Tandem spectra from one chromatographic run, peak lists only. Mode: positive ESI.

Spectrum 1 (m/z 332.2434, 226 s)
85.025 15
103.039 17
106.037 15
135.120 17
144.098 13
149.059 36
150.065 12
157.160 13
238.161 15
244.911 13
255.161 20
271.127 12
308.010 14
332.245 100

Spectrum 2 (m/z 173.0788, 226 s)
84.030 48
129.073 8
150.016 78
151.938 40
173.078 100

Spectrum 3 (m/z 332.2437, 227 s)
83.018 19
85.024 14
103.041 18
105.044 18
139.107 19
151.067 25
153.129 14
155.098 18
182.072 15
215.145 15
251.087 17
277.126 15
327.968 16
332.242 100

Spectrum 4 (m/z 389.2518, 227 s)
125.033 10
127.068 12
165.095 17
175.033 11
233.800 11
237.110 13
260.042 10
305.066 12
319.091 11
352.121 10
371.226 10
373.228 11
387.162 11
389.250 100

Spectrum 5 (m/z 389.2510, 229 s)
125.077 39
163.068 33
202.075 30
203.054 37
220.140 34
254.815 28
257.140 40
258.119 34
289.892 28
329.143 35
353.010 28
372.184 37
387.240 28
389.252 100

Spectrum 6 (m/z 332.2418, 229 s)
85.028 32
137.056 43
142.016 28
149.066 32
149.131 26
177.038 27
211.074 37
240.082 39
266.159 30
279.193 28
297.997 28
303.121 34
327.055 23
332.242 100

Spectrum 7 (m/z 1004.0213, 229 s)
80.950 26
86.095 26
171.113 23
207.027 20
267.201 21
357.337 18
373.124 20
622.775 23
699.394 19
785.111 19
863.752 22
943.994 100
944.356 27
945.004 25

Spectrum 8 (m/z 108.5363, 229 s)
87.008 55
90.830 5
98.512 100

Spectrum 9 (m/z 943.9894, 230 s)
159.077 24
221.114 27
239.042 27
260.963 31
355.187 24
380.882 24
415.909 23
475.120 25
484.688 29
583.245 24
754.808 26
895.308 27
936.735 29
943.991 100

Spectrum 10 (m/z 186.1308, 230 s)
84.957 16
85.065 12
107.048 13
128.112 16
145.100 12
145.932 13
152.024 18
157.996 15
163.114 100
164.120 33
165.136 12
181.128 26
181.962 13
183.979 15

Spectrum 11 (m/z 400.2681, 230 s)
99.080 15
151.155 19
155.079 21
162.052 15
179.141 18
193.078 17
197.155 17
202.120 15
239.180 17
245.992 16
266.152 15
322.252 16
343.089 16
400.270 100

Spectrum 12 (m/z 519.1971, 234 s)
226.057 21
233.111 19
233.788 26
247.119 22
339.985 21
356.916 26
374.016 20
475.203 25
476.222 22
498.474 25
501.158 21
511.990 21
517.168 22
519.199 100

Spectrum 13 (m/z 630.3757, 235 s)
157.095 43
168.038 50
199.130 43
209.081 100
254.022 63
261.133 60
288.145 68
303.055 42
363.992 43
372.199 50
545.950 51
597.469 46
619.827 57
630.367 80

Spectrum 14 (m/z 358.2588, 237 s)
85.027 17
90.059 7
94.032 7
95.086 8
104.105 12
125.031 6
135.120 9
163.150 7
179.143 7
179.168 7
184.073 8
198.160 7
328.130 6
358.259 100

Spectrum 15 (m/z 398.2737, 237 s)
81.072 23
103.074 29
147.048 13
147.100 41
225.072 13
246.997 13
263.022 18
295.182 15
311.193 13
325.173 12
341.209 13
373.139 12
396.087 16
398.274 100

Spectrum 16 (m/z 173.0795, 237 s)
84.964 34
111.080 22
115.038 23
122.019 23
131.933 56
149.938 22
152.019 23
155.110 19
156.998 32
157.125 21
161.059 23
173.079 100

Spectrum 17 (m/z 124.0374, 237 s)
82.020 34
100.028 40
124.039 100

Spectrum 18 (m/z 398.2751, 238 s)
103.075 67
137.056 18
147.101 34
176.103 20
227.140 17
234.859 18
247.172 20
259.049 25
284.908 27
312.924 21
341.262 17
349.177 20
381.177 20
398.276 100

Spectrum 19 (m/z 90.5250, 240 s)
79.902 29
88.021 100

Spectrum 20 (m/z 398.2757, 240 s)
137.061 42
147.097 39
149.095 24
166.093 48
186.921 25
197.951 21
207.047 32
299.158 43
309.838 23
347.189 37
376.010 29
381.290 29
395.242 24
398.275 100

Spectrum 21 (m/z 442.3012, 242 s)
103.073 62
118.095 23
124.083 28
146.139 23
147.102 41
249.163 25
261.072 21
306.202 25
309.201 24
310.065 23
327.188 22
367.185 23
439.863 20
442.301 100

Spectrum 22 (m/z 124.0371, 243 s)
93.919 70
100.028 67
106.069 55
107.069 26
116.849 23
124.037 100

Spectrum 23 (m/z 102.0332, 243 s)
79.016 99
88.022 100
91.023 24
91.040 9
102.034 32

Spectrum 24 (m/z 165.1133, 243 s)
81.077 47
120.080 100
124.035 70
124.095 25
125.985 50
143.998 28
162.009 37

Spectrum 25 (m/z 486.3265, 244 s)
103.076 21
133.101 21
147.103 28
159.105 17
164.924 17
211.063 18
265.155 18
327.207 20
339.106 19
359.075 20
402.220 20
408.877 18
412.684 17
486.325 100

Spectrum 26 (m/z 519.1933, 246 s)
102.062 14
157.118 17
166.116 17
195.950 15
263.164 14
402.176 16
427.259 14
430.738 22
440.129 14
465.108 16
476.990 18
482.114 15
486.155 18
519.198 100

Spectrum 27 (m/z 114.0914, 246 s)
79.120 5
114.090 100

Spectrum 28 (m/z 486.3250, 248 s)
109.073 34
136.919 30
154.930 36
201.849 32
249.091 42
249.132 41
293.116 35
325.143 100
437.236 32
443.142 61
461.151 57
466.149 36
484.164 35
486.331 34

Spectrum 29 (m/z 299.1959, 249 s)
103.073 31
111.974 29
130.052 100
153.120 37
181.140 34
193.100 28
239.110 25
245.150 55
253.139 31
257.257 25
266.954 56
282.174 39
283.176 34
297.153 29

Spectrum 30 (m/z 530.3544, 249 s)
103.075 25
117.090 32
134.094 30
147.109 32
172.941 27
213.974 28
389.261 24
408.128 26
426.142 26
443.144 66
443.229 28
444.139 25
484.168 30
530.357 100

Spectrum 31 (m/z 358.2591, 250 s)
81.066 18
137.130 15
145.049 20
155.138 17
162.009 13
163.066 14
179.147 22
197.079 14
255.259 14
258.106 16
271.094 14
299.185 15
341.368 14
358.260 100

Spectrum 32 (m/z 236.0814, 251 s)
78.965 16
100.991 11
109.096 11
149.012 12
155.068 20
156.073 14
157.080 11
173.132 14
173.150 11
192.082 12
207.053 10
219.123 9
221.034 11
236.081 100

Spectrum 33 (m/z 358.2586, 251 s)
137.134 40
144.105 20
163.077 17
219.108 13
223.051 12
226.990 14
240.042 15
246.940 13
272.130 14
281.176 13
291.010 13
295.148 14
356.094 13
358.257 100

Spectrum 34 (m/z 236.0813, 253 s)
88.876 25
97.991 35
101.073 36
155.067 85
168.993 25
172.053 38
177.085 27
191.023 30
203.034 31
203.056 31
211.071 51
214.085 23
215.020 23
236.081 100

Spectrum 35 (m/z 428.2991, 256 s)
85.028 10
109.104 11
145.047 10
176.977 10
189.159 9
191.188 12
207.173 9
211.094 9
211.137 10
226.188 9
252.169 10
297.177 10
307.170 10
428.301 100

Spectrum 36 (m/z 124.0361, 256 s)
83.990 30
84.960 35
91.029 37
94.972 31
97.062 7
100.034 36
111.065 20
124.037 100

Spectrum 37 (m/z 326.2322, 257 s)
85.026 34
123.113 28
137.129 28
140.066 34
147.118 41
183.139 31
188.160 31
205.019 30
267.159 31
282.177 41
283.032 29
285.281 31
311.190 33
326.237 100

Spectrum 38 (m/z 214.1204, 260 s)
84.960 19
107.073 28
116.073 25
125.995 23
143.081 14
169.999 14
173.079 26
185.167 23
214.118 100

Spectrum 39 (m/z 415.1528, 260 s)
99.044 38
142.936 100
147.118 37
202.117 33
215.182 32
235.088 28
255.214 33
273.221 34
274.213 30
274.239 32
354.184 62
354.745 33
355.172 29
415.151 67

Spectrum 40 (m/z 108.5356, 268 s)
97.027 55
98.511 100
108.534 55

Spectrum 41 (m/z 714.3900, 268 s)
134.085 31
217.130 33
261.127 32
345.162 30
347.126 31
389.191 32
407.226 32
419.228 28
425.035 33
433.205 46
511.257 32
539.264 31
559.071 32
714.391 100

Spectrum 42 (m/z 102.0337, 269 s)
79.018 30
80.033 22
88.023 100
91.025 31
97.027 45
100.032 24

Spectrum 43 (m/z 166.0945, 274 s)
84.081 85
84.958 81
108.040 74
120.055 93
124.086 100
125.088 68
125.987 90
132.847 40
139.124 76
149.066 54
149.092 72
151.094 84
162.001 94

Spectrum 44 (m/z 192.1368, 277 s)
103.033 46
107.967 40
111.957 48
119.049 44
126.029 36
132.099 100
135.052 39
139.974 39
151.934 35
167.953 18

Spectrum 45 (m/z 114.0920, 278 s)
108.959 24
114.090 100

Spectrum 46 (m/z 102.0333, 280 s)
79.018 75
88.023 100
100.032 44

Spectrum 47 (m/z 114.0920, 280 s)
85.087 20
114.092 100

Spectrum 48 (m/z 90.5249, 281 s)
88.005 32
88.020 100

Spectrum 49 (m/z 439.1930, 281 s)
141.963 20
188.149 14
237.088 22
261.059 14
273.249 15
283.099 14
337.114 17
340.785 14
380.192 17
389.653 23
397.002 19
424.163 15
425.306 18
439.193 100

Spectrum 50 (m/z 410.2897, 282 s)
97.100 11
99.078 15
107.046 11
115.066 10
133.101 21
136.122 11
170.049 10
175.028 12
191.171 11
212.086 14
247.131 11
342.118 14
388.798 11
410.292 100

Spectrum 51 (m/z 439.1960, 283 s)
140.068 21
143.038 18
189.107 20
219.206 17
228.956 14
238.142 17
241.124 15
267.029 16
270.964 15
332.716 13
344.988 14
379.363 16
380.153 15
439.193 100

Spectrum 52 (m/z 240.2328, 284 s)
89.058 8
105.036 15
143.034 16
173.108 14
190.823 16
195.144 13
203.212 8
205.107 12
211.054 7
236.104 10
240.232 100

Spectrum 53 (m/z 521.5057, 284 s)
100.044 58
160.027 61
200.040 53
219.135 49
236.083 69
251.141 49
329.205 58
359.222 64
365.277 52
368.191 57
381.236 100
381.337 52
384.234 58
489.299 52

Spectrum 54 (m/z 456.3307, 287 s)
93.068 11
132.099 11
154.095 11
157.105 12
161.130 16
168.038 11
215.175 14
217.191 10
299.178 15
318.143 12
362.952 16
371.242 13
404.375 13
456.331 100

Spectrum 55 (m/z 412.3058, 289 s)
85.031 8
99.080 8
126.102 8
145.101 7
163.145 7
167.145 8
211.083 8
215.177 7
251.204 9
294.169 8
341.163 7
409.331 7
410.305 12
412.306 100

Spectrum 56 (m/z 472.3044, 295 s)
114.964 31
121.106 29
135.048 35
189.023 24
209.155 30
318.154 25
325.156 29
361.221 27
421.183 25
438.255 26
455.385 27
469.746 27
470.336 27
472.308 100

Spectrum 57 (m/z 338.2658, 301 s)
110.103 31
128.038 43
135.115 45
179.096 7
229.037 36
229.176 11
253.183 34
261.133 29
266.107 19
278.904 24
307.675 35
321.228 31
336.195 69
338.262 100

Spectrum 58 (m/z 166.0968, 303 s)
107.058 28
117.122 30
120.081 59
124.084 100
125.091 55
131.072 45
142.969 42
143.996 66
149.061 38
151.010 34

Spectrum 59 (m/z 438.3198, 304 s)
99.084 12
111.080 11
119.080 11
123.109 15
127.106 12
140.959 17
161.135 11
239.051 13
280.863 11
291.068 11
307.205 12
357.934 16
377.190 12
438.322 100

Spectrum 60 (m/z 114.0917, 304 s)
114.056 12
114.091 100

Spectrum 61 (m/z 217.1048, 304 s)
82.027 29
97.991 29
119.001 35
124.079 24
141.003 20
151.975 6
162.181 3
173.006 29
177.104 30
201.005 27
217.105 100

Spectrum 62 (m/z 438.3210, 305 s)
85.026 8
93.068 11
97.066 12
99.079 18
123.082 10
137.056 8
144.103 17
163.110 8
174.153 9
241.201 9
241.226 9
256.945 11
330.179 11
438.323 100

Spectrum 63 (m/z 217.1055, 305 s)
111.042 15
158.086 14
169.992 13
178.092 14
198.127 13
200.101 11
200.985 16
212.955 17
217.105 100

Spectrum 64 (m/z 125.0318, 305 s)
82.095 80
84.959 85
102.968 100

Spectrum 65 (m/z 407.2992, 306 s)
93.068 32
99.078 100
100.086 29
115.075 29
119.084 35
149.136 36
162.019 25
179.107 26
185.040 27
236.960 30
271.959 25
289.053 27
292.977 34
345.934 28

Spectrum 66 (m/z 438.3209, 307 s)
85.027 15
99.080 15
123.080 17
127.106 18
162.050 16
176.121 19
176.148 24
179.146 17
215.183 17
259.225 20
262.938 16
269.206 20
436.272 18
438.321 100

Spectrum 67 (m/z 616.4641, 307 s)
80.950 23
117.091 25
175.091 19
175.134 49
205.081 31
233.168 24
237.119 21
305.924 22
349.264 20
408.312 25
599.432 60
600.398 24
613.351 23
616.461 100

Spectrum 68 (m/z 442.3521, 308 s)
85.030 15
122.112 11
123.120 12
140.074 16
145.107 12
164.932 11
189.075 15
189.159 12
199.166 13
320.299 12
385.150 13
399.179 12
425.917 12
442.351 100

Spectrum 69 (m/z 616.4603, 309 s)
115.079 16
117.091 19
175.137 17
176.898 21
233.176 34
319.940 15
407.293 17
465.357 19
540.825 17
599.427 35
599.502 22
600.430 56
613.333 17
616.464 100

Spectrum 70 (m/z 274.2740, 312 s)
87.043 56
178.020 59
194.126 78
199.194 31
206.930 60
207.136 41
216.018 54
226.257 63
227.257 56
233.105 62
238.250 78
256.267 100
256.318 25
274.277 62

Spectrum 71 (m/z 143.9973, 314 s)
84.958 44
97.098 22
122.021 100
125.986 27
143.999 42

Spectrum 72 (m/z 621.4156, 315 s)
130.064 50
219.132 52
300.097 46
393.970 38
444.884 41
485.134 60
494.143 50
518.057 34
536.797 49
554.207 44
618.279 31
618.389 55
619.398 40
621.423 100

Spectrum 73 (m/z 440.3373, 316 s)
85.043 5
95.087 7
147.120 5
151.150 6
163.117 7
165.126 5
169.179 5
181.161 5
243.210 11
252.798 5
261.227 6
279.238 6
280.238 6
440.339 100

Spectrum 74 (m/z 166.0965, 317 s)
84.956 43
87.049 41
95.048 29
107.056 27
108.048 33
120.080 62
121.081 22
124.087 100
125.095 41
143.998 33
149.058 46
153.082 41
162.008 47
164.180 21

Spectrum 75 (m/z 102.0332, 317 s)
79.019 27
81.013 35
88.024 63
96.914 16
97.027 100
97.135 22

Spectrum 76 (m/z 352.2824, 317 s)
167.081 38
171.118 31
196.123 36
221.087 35
236.076 33
239.156 26
249.154 31
251.163 45
291.156 34
315.059 31
315.137 37
315.195 39
319.258 31
352.279 100

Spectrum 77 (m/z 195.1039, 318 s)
80.948 34
95.048 34
97.995 39
101.057 24
121.025 33
135.081 38
136.072 36
137.110 42
149.054 28
167.071 100

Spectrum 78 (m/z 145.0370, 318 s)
102.972 28
103.079 34
104.010 25
104.046 100
118.084 32
122.022 85
131.968 16
145.035 28

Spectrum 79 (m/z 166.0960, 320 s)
84.959 20
95.050 21
107.059 27
108.042 24
120.078 24
121.092 25
123.091 24
124.088 55
124.108 22
125.089 18
143.997 31
155.061 30
161.890 6
166.093 100

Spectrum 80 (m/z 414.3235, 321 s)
85.031 39
119.087 82
119.992 18
135.044 18
135.083 18
167.045 19
176.066 22
298.175 22
323.269 18
356.248 22
373.870 19
395.297 40
412.302 26
414.323 100

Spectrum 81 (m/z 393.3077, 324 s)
123.111 17
150.023 17
181.164 21
194.952 13
265.245 16
268.268 15
290.247 30
323.251 16
333.155 14
333.213 14
335.302 27
358.213 15
383.112 20
393.309 100

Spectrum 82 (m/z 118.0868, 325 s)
95.034 12
118.087 100

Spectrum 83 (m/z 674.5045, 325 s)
115.079 23
117.092 34
175.132 25
176.071 21
233.180 25
253.221 20
282.274 18
351.290 21
506.311 21
513.930 21
538.097 20
607.149 19
657.488 31
674.506 100

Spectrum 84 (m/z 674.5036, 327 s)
117.090 72
118.092 21
158.131 21
233.172 24
233.196 26
291.218 40
331.235 21
332.194 24
343.952 24
620.352 22
657.479 26
658.479 22
658.515 28
674.502 100

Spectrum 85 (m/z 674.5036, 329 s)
99.080 19
115.073 48
117.089 47
117.104 27
175.131 37
233.178 40
285.113 20
309.243 19
337.107 20
371.176 19
487.286 21
572.970 24
657.482 21
674.503 100

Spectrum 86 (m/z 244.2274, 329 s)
123.137 20
132.941 12
169.122 12
183.171 17
186.053 24
189.126 19
201.143 28
203.978 18
219.966 17
221.002 21
223.001 23
226.215 23
227.203 13
244.230 100

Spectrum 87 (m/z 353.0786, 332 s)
109.100 79
127.145 82
129.064 80
139.049 90
163.091 83
176.147 72
220.133 68
247.159 94
284.284 66
293.923 100
306.021 76
321.071 97
326.882 82
331.314 68

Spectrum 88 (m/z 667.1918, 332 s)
142.936 15
149.063 29
185.121 15
278.161 16
288.034 13
315.126 15
321.995 13
352.095 15
352.136 16
353.078 100
354.082 26
355.075 20
366.313 14
459.262 14

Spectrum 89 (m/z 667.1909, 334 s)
114.047 10
216.922 10
253.218 11
316.115 12
337.101 18
344.357 12
353.078 100
353.204 14
354.080 20
355.079 23
356.090 12
478.150 10
633.331 11
651.372 11

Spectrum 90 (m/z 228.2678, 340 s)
125.044 7
138.924 5
144.990 7
151.109 11
169.049 8
186.948 5
187.008 8
206.024 3
228.270 100

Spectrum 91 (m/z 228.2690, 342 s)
141.959 12
158.962 25
163.935 11
168.066 11
170.918 11
183.968 12
185.977 17
189.132 16
193.158 12
202.021 12
204.962 9
211.175 12
220.060 15
228.269 100

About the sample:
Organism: Homo sapiens
Instrument: maXis
Treatment: common beauty products applied
Method: C18 positive ESI, maXis Q-TOF
Clinical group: healthy
Material: skin swab, Armpit
Time: week 6
Data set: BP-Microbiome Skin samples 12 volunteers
